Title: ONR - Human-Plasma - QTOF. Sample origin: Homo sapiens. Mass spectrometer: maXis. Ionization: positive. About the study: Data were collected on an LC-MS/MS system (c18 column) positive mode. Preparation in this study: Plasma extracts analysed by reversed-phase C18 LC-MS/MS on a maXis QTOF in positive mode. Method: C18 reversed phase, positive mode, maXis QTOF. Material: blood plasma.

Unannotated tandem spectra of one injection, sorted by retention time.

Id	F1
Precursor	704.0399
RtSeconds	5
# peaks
644.012 | 100
645.016 | 24
602.020 | 6
685.973 | 5
646.005 | 4

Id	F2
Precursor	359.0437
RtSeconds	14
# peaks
269.049 | 100
359.043 | 67
199.991 | 40
301.038 | 39
204.025 | 27
132.003 | 24
257.048 | 19
255.032 | 18
146.019 | 11
270.053 | 10
126.974 | 10
226.007 | 8
283.027 | 7
189.061 | 7
160.034 | 7
315.054 | 7
175.045 | 6
243.033 | 5
271.061 | 5
287.060 | 5
302.040 | 4

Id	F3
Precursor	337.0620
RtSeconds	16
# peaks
337.062 | 100
279.057 | 76
204.025 | 68
132.003 | 54
203.077 | 40
146.019 | 35
175.045 | 25
233.052 | 23
178.009 | 23
221.052 | 13
138.053 | 12
261.046 | 12
217.056 | 10
247.066 | 8
160.034 | 7
189.061 | 7
235.066 | 7
221.087 | 7
280.059 | 7
182.043 | 6
205.027 | 5
190.009 | 4

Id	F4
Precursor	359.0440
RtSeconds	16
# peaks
269.049 | 100
359.043 | 51
301.038 | 44
199.990 | 33
132.004 | 26
204.025 | 19
255.033 | 18
257.049 | 17
146.019 | 15
270.052 | 13
126.974 | 13
226.008 | 10
243.033 | 8
315.055 | 7
271.062 | 6
189.063 | 6
283.031 | 6
160.060 | 5
175.045 | 4
247.096 | 4
134.021 | 4
201.060 | 4

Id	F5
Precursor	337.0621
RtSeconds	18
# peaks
337.061 | 100
279.057 | 89
204.024 | 81
132.004 | 77
146.018 | 53
203.076 | 52
175.045 | 36
233.052 | 36
178.010 | 27
221.051 | 19
289.062 | 18
261.047 | 17
160.035 | 16
217.055 | 16
231.056 | 16
138.052 | 14
317.055 | 13
247.068 | 11
271.056 | 10
182.043 | 9
189.060 | 9
221.088 | 8

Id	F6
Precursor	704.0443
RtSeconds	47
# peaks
644.010 | 100
602.023 | 10
645.019 | 10

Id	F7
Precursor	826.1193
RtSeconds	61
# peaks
622.028 | 100
188.071 | 35
205.097 | 14
623.030 | 13
189.072 | 7

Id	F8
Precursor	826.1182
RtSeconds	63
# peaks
622.029 | 100
188.071 | 36
623.031 | 16
205.097 | 14

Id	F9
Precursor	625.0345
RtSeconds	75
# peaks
622.028 | 100
623.032 | 18
540.007 | 11
477.990 | 4

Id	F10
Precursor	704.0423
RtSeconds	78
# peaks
644.008 | 100
645.017 | 12
602.023 | 10
582.022 | 7

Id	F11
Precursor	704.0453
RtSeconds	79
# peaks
644.010 | 100
645.015 | 14
602.027 | 13
80.949 | 5

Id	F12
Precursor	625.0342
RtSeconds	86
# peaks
622.028 | 100
623.032 | 18
540.006 | 11

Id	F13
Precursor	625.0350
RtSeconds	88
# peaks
622.029 | 100
623.031 | 17
540.006 | 11
477.990 | 4

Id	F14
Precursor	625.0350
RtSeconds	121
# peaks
622.029 | 100
623.032 | 17
540.006 | 11
477.989 | 4

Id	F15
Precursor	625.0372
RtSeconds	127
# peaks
622.029 | 100
623.031 | 17
540.006 | 11
477.991 | 4

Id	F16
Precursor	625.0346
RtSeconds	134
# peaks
622.029 | 100
623.032 | 18
540.006 | 12
477.989 | 4

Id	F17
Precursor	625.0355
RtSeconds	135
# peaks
622.029 | 100
623.031 | 18
540.006 | 11
477.989 | 4

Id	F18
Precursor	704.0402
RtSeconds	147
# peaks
644.013 | 100
602.026 | 12
645.014 | 10

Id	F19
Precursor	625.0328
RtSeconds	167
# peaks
622.029 | 100
623.031 | 18
540.006 | 11
477.989 | 4

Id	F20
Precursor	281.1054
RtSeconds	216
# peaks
180.021 | 100
182.018 | 31
152.026 | 20
222.031 | 17
143.072 | 13
117.060 | 10
181.025 | 8
154.023 | 7
176.025 | 7
224.027 | 4

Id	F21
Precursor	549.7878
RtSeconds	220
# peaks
110.071 | 100
159.091 | 43
549.790 | 34
296.152 | 30
175.119 | 24
481.261 | 19
271.177 | 15
297.158 | 11
324.155 | 11
160.094 | 11
158.091 | 10
306.120 | 9
165.079 | 9
169.076 | 9
316.129 | 8
170.061 | 7
111.075 | 7
251.127 | 7
357.137 | 7
228.098 | 6
325.146 | 6
375.152 | 6

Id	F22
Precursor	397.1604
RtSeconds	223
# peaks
397.160 | 100
361.184 | 6
287.148 | 1
120.082 | 1

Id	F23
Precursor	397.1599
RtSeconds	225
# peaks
397.160 | 100
361.184 | 9
133.969 | 1
186.093 | 1

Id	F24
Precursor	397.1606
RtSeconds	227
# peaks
397.160 | 100
361.184 | 10
232.175 | 4
234.152 | 3

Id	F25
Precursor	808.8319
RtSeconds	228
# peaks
645.335 | 100
445.254 | 84
758.416 | 61
574.294 | 59
256.094 | 50
808.828 | 47
759.844 | 42
646.334 | 32
428.146 | 28
313.114 | 26
442.160 | 25
446.255 | 24
575.296 | 24
614.205 | 22
354.074 | 21
761.274 | 20
540.134 | 20
242.078 | 20
414.164 | 18
760.349 | 18
175.120 | 18
120.079 | 18

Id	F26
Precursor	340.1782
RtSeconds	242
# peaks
277.144 | 100

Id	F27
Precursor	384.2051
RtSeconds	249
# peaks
384.206 | 100
295.196 | 18
163.026 | 18
189.044 | 17
381.698 | 14

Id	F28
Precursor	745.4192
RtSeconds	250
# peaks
745.420 | 100
743.324 | 4
129.049 | 4

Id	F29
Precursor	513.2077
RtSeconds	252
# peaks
513.208 | 100
453.181 | 5
510.308 | 4
348.220 | 4

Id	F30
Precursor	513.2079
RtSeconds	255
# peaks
513.208 | 100
477.230 | 6
511.285 | 3
510.305 | 3
426.146 | 3

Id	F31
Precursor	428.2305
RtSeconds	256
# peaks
428.230 | 100
425.232 | 11
425.725 | 6
89.058 | 5
196.086 | 5
233.068 | 4

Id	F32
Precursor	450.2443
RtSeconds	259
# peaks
450.244 | 100
251.081 | 6
447.741 | 6
218.100 | 6
447.238 | 4
448.227 | 4
314.877 | 4
304.191 | 4
262.124 | 3

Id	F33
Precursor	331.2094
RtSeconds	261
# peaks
331.209 | 100
255.117 | 12
329.195 | 12
227.117 | 8
240.089 | 3
242.106 | 2
212.096 | 2
163.041 | 2

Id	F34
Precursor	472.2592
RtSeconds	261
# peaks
472.257 | 100
469.247 | 8
133.085 | 3
177.112 | 3
290.210 | 3
89.059 | 3
470.254 | 2
469.752 | 2
233.072 | 1
240.111 | 1

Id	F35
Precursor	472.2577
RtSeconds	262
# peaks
472.256 | 100
469.244 | 14
133.083 | 9
452.259 | 6
221.138 | 5
290.214 | 5

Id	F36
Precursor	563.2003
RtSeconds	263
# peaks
563.200 | 100
527.219 | 9
529.215 | 4
389.231 | 3
491.237 | 3
345.192 | 3
528.227 | 2
453.180 | 2

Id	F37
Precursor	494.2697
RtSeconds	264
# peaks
494.270 | 100
491.160 | 14
491.258 | 6
492.296 | 5
492.161 | 4
491.759 | 2
332.220 | 2
89.062 | 2
133.085 | 2
350.233 | 2
320.131 | 1
144.078 | 1
177.112 | 1
306.157 | 1

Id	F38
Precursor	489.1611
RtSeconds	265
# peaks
489.162 | 100
453.185 | 10
455.191 | 3
487.251 | 3
454.194 | 2
349.032 | 2
417.210 | 2
89.059 | 2
385.055 | 1
333.061 | 1
142.939 | 1
221.139 | 1

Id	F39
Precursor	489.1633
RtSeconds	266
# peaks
489.162 | 100
453.186 | 12
454.183 | 4
455.185 | 3
385.047 | 3
356.048 | 2
295.214 | 2
349.027 | 2
113.022 | 2
333.067 | 2
351.118 | 2
355.046 | 2
124.080 | 1

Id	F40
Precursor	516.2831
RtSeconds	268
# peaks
516.284 | 100
513.279 | 5
513.768 | 3
177.110 | 3

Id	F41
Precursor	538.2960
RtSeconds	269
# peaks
538.297 | 100
535.292 | 3
535.788 | 2
177.117 | 2
135.079 | 1
133.088 | 1
144.076 | 1

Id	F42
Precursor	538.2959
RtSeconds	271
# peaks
538.295 | 100
363.264 | 5

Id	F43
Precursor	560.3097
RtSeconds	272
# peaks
560.308 | 100
387.213 | 3
557.296 | 3
89.061 | 3
349.188 | 2
177.113 | 2
557.799 | 2
133.088 | 1
311.203 | 1

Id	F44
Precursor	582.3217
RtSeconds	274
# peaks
582.320 | 100
579.312 | 3
177.110 | 2
133.087 | 2
558.025 | 1
579.823 | 1

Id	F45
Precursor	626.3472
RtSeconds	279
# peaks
623.032 | 100
624.033 | 28
541.009 | 10
626.347 | 9
559.016 | 4
478.992 | 4

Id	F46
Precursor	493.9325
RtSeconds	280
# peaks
492.295 | 100
493.931 | 10
491.249 | 7
364.245 | 6
346.233 | 6

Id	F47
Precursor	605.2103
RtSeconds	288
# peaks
605.212 | 100
569.230 | 12
571.238 | 7
570.242 | 5
415.147 | 3
382.073 | 3
603.300 | 3

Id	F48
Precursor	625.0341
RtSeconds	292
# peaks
622.029 | 100
623.032 | 18
540.007 | 10

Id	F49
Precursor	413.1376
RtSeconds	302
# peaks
142.938 | 100
253.195 | 29
213.164 | 11
197.134 | 10
145.105 | 9
133.103 | 8
214.165 | 7
211.148 | 6
271.205 | 5

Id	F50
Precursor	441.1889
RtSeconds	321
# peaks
441.186 | 100
135.079 | 10
209.116 | 6
221.027 | 5
199.072 | 4

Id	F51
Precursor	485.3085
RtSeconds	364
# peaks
485.309 | 100
483.296 | 19
482.279 | 8
163.073 | 5

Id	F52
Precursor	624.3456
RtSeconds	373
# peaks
622.028 | 100
255.211 | 13
540.006 | 12
477.990 | 5
558.016 | 4

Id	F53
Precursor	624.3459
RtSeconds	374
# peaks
622.029 | 100
255.211 | 19
540.007 | 11
477.990 | 4
273.222 | 4

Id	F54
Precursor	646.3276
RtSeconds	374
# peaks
469.293 | 100
470.297 | 28
451.281 | 14
646.326 | 13
511.305 | 7
452.282 | 7
471.297 | 6

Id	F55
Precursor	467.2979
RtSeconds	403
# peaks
467.298 | 100
465.282 | 16
83.088 | 6
413.174 | 5

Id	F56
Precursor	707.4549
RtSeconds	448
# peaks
707.454 | 100
705.406 | 7
705.923 | 3

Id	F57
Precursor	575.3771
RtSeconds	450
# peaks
575.378 | 100
573.348 | 10
301.140 | 5
573.845 | 4
80.950 | 3

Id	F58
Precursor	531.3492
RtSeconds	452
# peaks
531.351 | 100
529.315 | 9
529.820 | 7
139.073 | 5

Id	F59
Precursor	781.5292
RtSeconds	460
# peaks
781.529 | 100

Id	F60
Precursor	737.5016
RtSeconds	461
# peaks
737.502 | 100
343.215 | 2

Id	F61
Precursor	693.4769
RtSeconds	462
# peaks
693.476 | 100
80.948 | 3

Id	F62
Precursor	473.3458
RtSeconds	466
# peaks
473.345 | 100
140.037 | 25
83.084 | 2
332.197 | 2

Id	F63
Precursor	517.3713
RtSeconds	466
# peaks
517.371 | 100
446.232 | 16
343.223 | 7
344.219 | 5
355.203 | 2
